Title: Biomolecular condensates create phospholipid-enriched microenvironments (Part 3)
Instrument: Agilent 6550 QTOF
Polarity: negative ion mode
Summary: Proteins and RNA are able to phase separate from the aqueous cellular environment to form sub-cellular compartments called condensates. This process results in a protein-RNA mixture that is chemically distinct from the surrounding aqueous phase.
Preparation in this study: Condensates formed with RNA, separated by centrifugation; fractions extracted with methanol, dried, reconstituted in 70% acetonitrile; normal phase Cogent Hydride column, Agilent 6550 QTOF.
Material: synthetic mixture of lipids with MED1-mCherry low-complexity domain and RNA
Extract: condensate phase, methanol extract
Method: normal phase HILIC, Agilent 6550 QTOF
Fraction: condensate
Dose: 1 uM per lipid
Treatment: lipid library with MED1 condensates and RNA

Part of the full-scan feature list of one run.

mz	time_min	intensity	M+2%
789.257	2.76	3.6e5	18
241.073	2.76	1.5e5	-
249.080	2.76	1.1e5	-
255.088	2.76	7.7e4	-
775.241	2.76	6.6e4	-
119.035	2.76	5.5e4	-
89.025	2.78	1.1e5	-
326.031	2.83	2.8e5	-
130.956	2.83	7.4e4	-
234.005	2.84	1.7e5	-
417.072	2.84	6.1e4	-
190.016	2.84	5.8e4	-
402.083	2.92	8.2e5	7
109.992	2.96	1.4e5	-
332.174	2.97	8.7e4	-
194.906	3.01	8.1e4	-
639.086	3.04	7.1e4	-
346.997	3.04	6.3e4	-
392.010	3.07	1.1e5	-
105.019	3.09	9.9e4	-
391.009	3.12	4.8e5	-
68.996	3.12	7.3e4	-
61.988	3.14	5.3e4	-
155.001	3.16	5.5e4	-
162.983	3.17	5.5e4	-
112.986	3.21	3.5e5	-
144.996	3.35	8.8e4	-
315.041	3.37	2.1e5	-
194.992	3.39	5.5e4	-
94.991	3.60	3.8e5	-
125.002	3.77	1.4e6	-
289.277	3.77	5.6e4	-
167.002	3.77	5.1e4	-
152.987	4.02	1.0e6	-
445.076	4.03	7.5e4	-
114.934	4.03	6.7e4	-
182.997	4.03	4.7e4	-
112.938	4.05	6.1e5	-
405.027	4.05	1.2e5	-
247.093	4.51	9.3e4	-
273.073	4.53	8.1e4	-
194.050	4.63	4.9e5	-
486.139	4.63	1.5e5	-
293.089	4.64	7.5e5	-
116.929	4.64	1.3e5	-
292.156	4.69	2.7e5	-
291.086	4.71	2.4e7	-
294.091	4.71	7.1e4	-
123.044	4.86	1.8e5	-
145.039	4.88	1.1e6	-
145.540	4.89	1.2e5	-
289.279	4.96	5.7e4	-
742.538	5.37	5.2e4	-
714.507	5.41	7.7e4	-
1006.597	5.42	5.0e4	-
688.491	5.49	8.2e4	-
980.582	5.50	5.1e4	-
152.987	5.55	1.2e6	-
182.997	5.55	5.5e4	-
445.076	5.57	1.1e5	-
405.027	5.75	9.7e4	-
112.938	5.82	3.0e5	-
292.156	5.92	2.1e5	-
289.275	6.02	4.8e4	-
138.983	6.07	7.1e4	-
138.971	6.08	8.0e4	-
289.275	6.43	5.0e4	-
606.158	6.70	8.2e4	-
605.156	6.78	3.4e5	-
389.049	6.84	8.7e4	-
289.278	6.84	5.2e4	-
292.156	6.94	2.3e5	-
335.048	7.16	1.4e6	2
315.042	7.16	3.9e5	-
161.021	7.18	3.0e5	-
147.030	7.39	5.0e4	-
171.067	7.52	3.5e5	-
919.227	7.57	6.9e4	-
369.060	7.66	2.0e5	-
187.063	7.69	7.3e4	-
351.050	7.74	2.4e5	-
522.034	7.75	6.6e4	-
333.039	7.77	6.3e4	-
241.108	7.84	5.7e4	-
192.088	7.87	2.5e5	-
187.098	7.87	6.4e4	-
216.985	7.94	4.9e4	-
248.081	7.95	8.3e4	-
117.020	7.97	1.4e5	-
389.005	8.02	4.0e5	-
373.009	8.02	7.6e4	-
144.994	8.05	5.4e4	-
174.041	8.09	6.4e5	-
127.076	8.09	5.9e4	-
313.065	8.10	2.1e5	-
171.067	8.12	5.5e5	-
116.035	8.13	5.9e4	-
160.026	8.15	8.9e5	-
133.015	8.22	2.9e6	1
236.989	8.23	1.3e5	-
115.004	8.23	1.3e5	-
272.089	8.32	2.8e5	-
147.030	8.32	8.3e4	-
288.950	8.32	7.2e4	-
319.115	8.33	3.6e5	-
88.988	8.33	2.7e5	-
292.892	8.33	2.5e5	-
310.902	8.33	1.8e5	-
170.082	8.33	8.0e4	-
176.057	8.35	1.3e5	-
370.868	8.35	5.1e4	-
293.891	8.35	5.0e4	-
190.036	8.38	1.1e6	-
511.819	8.40	1.3e5	-
117.020	8.43	1.1e5	-
389.051	8.45	3.0e6	6
288.003	8.45	6.9e4	-
370.055	8.47	6.6e4	12
467.027	8.47	6.3e4	22
449.017	8.47	4.7e4	26
792.576	8.50	3.0e5	12
830.522	8.52	1.4e5	18
215.013	8.52	6.2e4	-
323.022	8.53	9.3e4	-
194.927	8.55	3.5e5	-
178.072	8.56	9.4e4	-
174.938	8.58	3.1e6	-
252.915	8.58	2.8e5	-
175.938	8.58	1.8e5	-
176.935	8.60	2.4e5	-
98.957	8.60	1.6e5	-
194.906	8.60	1.4e5	-
329.029	8.60	1.2e5	-
96.960	8.62	4.1e6	-
59.014	8.62	1.9e6	-
1033.988	8.62	4.4e5	4
270.925	8.62	9.5e4	20
231.062	8.63	5.2e4	-
360.036	8.66	1.7e6	6
718.397	8.68	2.5e5	12
361.995	8.68	7.5e4	-
455.757	8.71	1.1e5	-
322.034	8.71	5.0e4	-
243.087	8.73	8.0e4	-
340.043	8.73	5.6e4	-
262.069	8.75	8.6e6	2
218.078	8.75	3.0e5	-
441.249	8.75	1.2e5	-
187.071	8.75	5.2e4	-
766.475	8.75	4.9e4	-
283.264	8.78	2.7e5	-
751.968	8.78	7.5e4	-
233.155	8.81	3.2e5	-
193.087	8.81	5.9e4	-
680.451	8.83	3.2e6	8
223.134	8.83	5.0e5	-
1301.886	8.83	6.9e4	29
277.181	8.83	6.8e4	-
284.268	8.83	5.4e4	-
255.233	8.85	2.7e5	-
239.129	8.85	1.2e5	-
185.082	8.85	1.1e5	-
323.187	8.85	1.0e5	-
227.202	8.85	8.7e4	-
269.248	8.85	6.4e4	-
99.009	8.85	6.3e4	-
241.217	8.85	5.0e4	-
293.176	8.86	2.0e5	4
241.144	8.86	1.5e5	-
379.252	8.86	5.7e4	-
251.129	8.86	5.0e4	-
351.220	8.86	4.9e4	-
132.031	8.88	5.6e5	-
61.988	8.88	6.9e4	-
319.115	8.91	6.7e5	2
203.067	8.91	1.7e5	-
115.921	8.91	1.4e5	-
130.945	8.91	9.4e4	-
100.934	8.91	5.8e4	-
132.924	8.91	4.9e4	-
486.713	8.96	5.3e4	-
360.035	8.99	4.0e5	8
131.035	8.99	6.3e4	-
252.015	8.99	4.7e4	-
229.046	9.01	6.4e4	-
352.997	9.03	3.3e5	58
356.993	9.03	1.2e5	-
356.003	9.03	5.8e4	-
98.957	9.04	9.8e4	-
270.925	9.04	8.0e4	-
145.046	9.04	5.2e4	-
96.960	9.06	2.5e6	-
389.051	9.08	5.4e5	8
483.716	9.08	5.2e4	-
174.938	9.10	2.4e6	-
252.915	9.10	3.5e5	-
176.935	9.10	1.9e5	-
194.906	9.10	1.5e5	-
391.009	9.10	7.0e4	-
175.938	9.11	1.4e5	-
695.013	9.13	8.0e4	78
215.013	9.13	6.1e4	-
347.004	9.14	1.8e6	39
172.999	9.14	2.7e5	-
173.996	9.14	1.1e5	-
350.998	9.14	1.1e5	-
368.988	9.14	8.8e4	-
639.091	9.14	5.2e4	42
323.022	9.16	9.7e4	-
335.048	9.18	6.0e5	3
373.009	9.18	6.7e4	-
248.080	9.18	5.3e4	-
315.042	9.19	5.2e5	-
343.995	9.19	2.5e5	4
172.958	9.19	2.3e5	-
340.001	9.19	2.1e5	15
542.950	9.19	7.7e4	48
155.002	9.21	2.9e5	-
291.084	9.23	5.4e6	-
293.088	9.23	1.1e5	-
232.925	9.24	7.6e5	-
309.171	9.24	4.8e5	6
292.892	9.24	3.3e5	-
243.088	9.24	2.7e5	-
310.902	9.24	2.5e5	-
292.946	9.24	1.6e5	13
233.925	9.24	1.2e5	-
370.868	9.24	7.9e4	22
336.898	9.24	5.7e4	-
246.940	9.26	1.4e5	-
330.094	9.26	1.4e5	-
116.928	9.26	1.2e5	-
157.062	9.26	1.1e5	-
170.082	9.26	9.8e4	-
234.922	9.26	9.7e4	-
293.891	9.26	6.7e4	-
483.135	9.26	5.6e4	-
294.890	9.26	5.5e4	-
311.901	9.26	5.3e4	-
405.158	9.26	5.2e4	-
351.998	9.33	7.3e4	-
327.081	9.34	1.0e5	-
289.115	9.34	8.3e4	-
403.066	9.38	5.7e5	-
383.076	9.38	2.2e5	-
405.025	9.39	3.8e5	-
365.064	9.39	5.2e4	-
305.102	9.41	2.4e7	3
406.702	9.41	8.2e4	-
568.326	9.43	5.8e5	6
191.020	9.43	1.7e5	-
611.205	9.44	3.9e5	-
273.073	9.44	2.9e5	-
814.411	9.44	2.1e5	-
303.191	9.44	5.6e4	-
633.186	9.47	6.9e4	-
261.074	9.56	7.6e6	2
359.040	9.56	1.6e5	-
339.050	9.57	7.3e4	-
321.038	9.57	5.2e4	-
360.999	9.59	6.4e4	-
323.022	9.64	4.8e4	-
389.050	9.66	1.3e5	-
291.085	9.67	8.6e6	-
145.039	9.67	1.3e5	-
292.892	9.67	1.2e5	-
310.902	9.67	8.5e4	-
313.065	9.67	5.6e4	-
391.010	9.71	5.2e4	-
369.061	9.71	4.8e4	-
203.067	9.72	5.7e4	-
604.178	9.74	6.8e4	-
388.066	9.79	2.3e5	-
368.076	9.79	1.1e5	-
312.081	9.79	5.7e4	-
290.101	9.81	1.9e7	-
581.206	9.81	3.0e5	-
603.187	9.81	1.5e5	-
390.025	9.81	1.5e5	-
246.109	9.81	7.4e4	-
314.994	9.86	6.1e4	-
215.068	9.87	1.4e6	-
343.021	9.90	1.1e5	-
344.005	9.94	1.2e5	-
385.056	9.96	6.2e4	-
307.080	9.97	2.7e6	3
233.078	9.97	1.3e5	-
157.098	9.97	9.6e4	-
201.088	9.97	7.1e4	-
405.070	9.99	1.6e5	-
176.943	9.99	1.3e5	-
319.115	10.02	1.3e5	-
292.892	10.02	1.2e5	-
335.047	10.02	1.1e5	-
194.906	10.02	8.2e4	-
340.001	10.04	5.6e4	-
315.041	10.05	1.4e5	-
310.902	10.05	8.1e4	-
323.026	10.09	5.3e4	-
313.065	10.09	5.1e4	-
554.347	10.17	6.8e5	6
392.705	10.17	6.5e5	-
640.371	10.17	1.2e5	-
389.050	10.19	2.2e5	-
391.009	10.19	1.9e5	-
786.416	10.20	2.3e5	-
1078.506	10.22	1.5e5	-
238.892	10.27	1.1e5	-
605.146	10.30	5.8e5	20
313.054	10.30	3.8e5	18
919.207	10.30	6.0e4	-
351.050	10.42	1.7e5	-
369.060	10.42	1.3e5	-
115.921	10.42	5.9e4	-
329.031	10.53	2.9e5	-
913.213	10.57	6.5e5	10
621.121	10.57	4.2e5	-
951.159	10.57	1.5e5	-
164.012	10.57	1.5e5	-
972.260	10.63	1.2e5	-
680.169	10.63	5.2e4	-
247.094	10.72	1.8e5	-
292.088	10.73	8.2e6	2
605.156	10.73	3.2e5	-
313.065	10.73	5.0e4	-
145.039	10.81	5.7e5	-
123.044	10.81	1.2e5	-
291.087	10.83	2.5e7	-
145.541	10.83	7.7e4	-
215.068	10.95	4.2e5	-
329.030	10.95	1.7e5	-
233.078	10.96	4.8e5	-
124.967	10.98	7.0e4	-
122.970	11.00	2.3e6	-
262.910	11.00	4.9e4	-
123.969	11.01	1.1e5	-
320.881	11.01	8.2e4	-
240.908	11.03	8.4e4	-
180.941	11.05	2.1e5	-
98.972	11.06	1.4e5	-
100.968	11.06	7.5e4	-
176.949	11.06	6.3e4	-
255.233	11.08	5.7e4	-
286.911	11.13	6.2e4	-
178.945	11.15	6.8e4	-
238.912	11.15	5.3e4	-
284.915	11.20	1.5e5	-
342.886	11.28	5.0e4	-
283.264	11.34	5.3e4	-
144.976	11.38	5.6e4	-
248.973	11.43	2.2e5	-
415.063	11.48	5.6e4	-
605.156	11.51	2.1e5	-
204.942	11.53	7.6e4	-
389.050	11.64	7.2e4	-
202.946	11.68	2.7e5	-
216.962	11.71	5.9e4	-
201.949	11.74	5.6e4	-
175.073	12.06	3.0e5	-
157.062	12.07	9.2e4	-
391.009	12.37	1.4e5	-
289.285	12.57	5.2e4	-
292.156	12.60	2.4e5	-
369.060	12.83	1.6e5	-
289.276	12.88	5.3e4	-
351.050	12.90	1.9e5	-
289.278	13.31	5.5e4	-
333.039	13.48	4.9e4	-
289.277	14.29	5.5e4	-
292.156	14.60	2.5e5	-
473.034	14.69	7.1e4	-
289.272	14.95	5.8e4	-
292.156	15.16	2.5e5	-
289.275	15.18	5.6e4	-
389.050	15.30	8.4e4	-
491.045	15.58	4.7e4	-
292.156	15.68	2.5e5	-
315.042	15.94	3.2e5	-
194.906	16.26	9.2e4	-
605.155	16.32	5.1e4	-
289.279	16.42	5.5e4	-
380.906	16.50	6.0e4	-
289.274	16.57	5.4e4	-
258.921	16.64	5.4e4	-
336.899	16.70	7.5e4	-
350.914	16.72	6.6e4	-
262.069	16.93	6.0e4	-
305.100	16.98	7.0e6	2
290.100	17.07	2.0e5	-
319.115	17.18	1.8e5	-
343.995	17.20	4.9e6	2
342.000	17.20	2.7e5	-
171.067	17.27	2.3e5	-
208.935	17.30	5.7e4	-
483.136	17.32	1.0e5	15
117.019	17.35	2.1e5	-
61.988	17.38	7.1e4	-
239.129	17.86	6.8e4	-
357.029	17.94	1.0e5	-
223.020	17.99	5.0e5	-
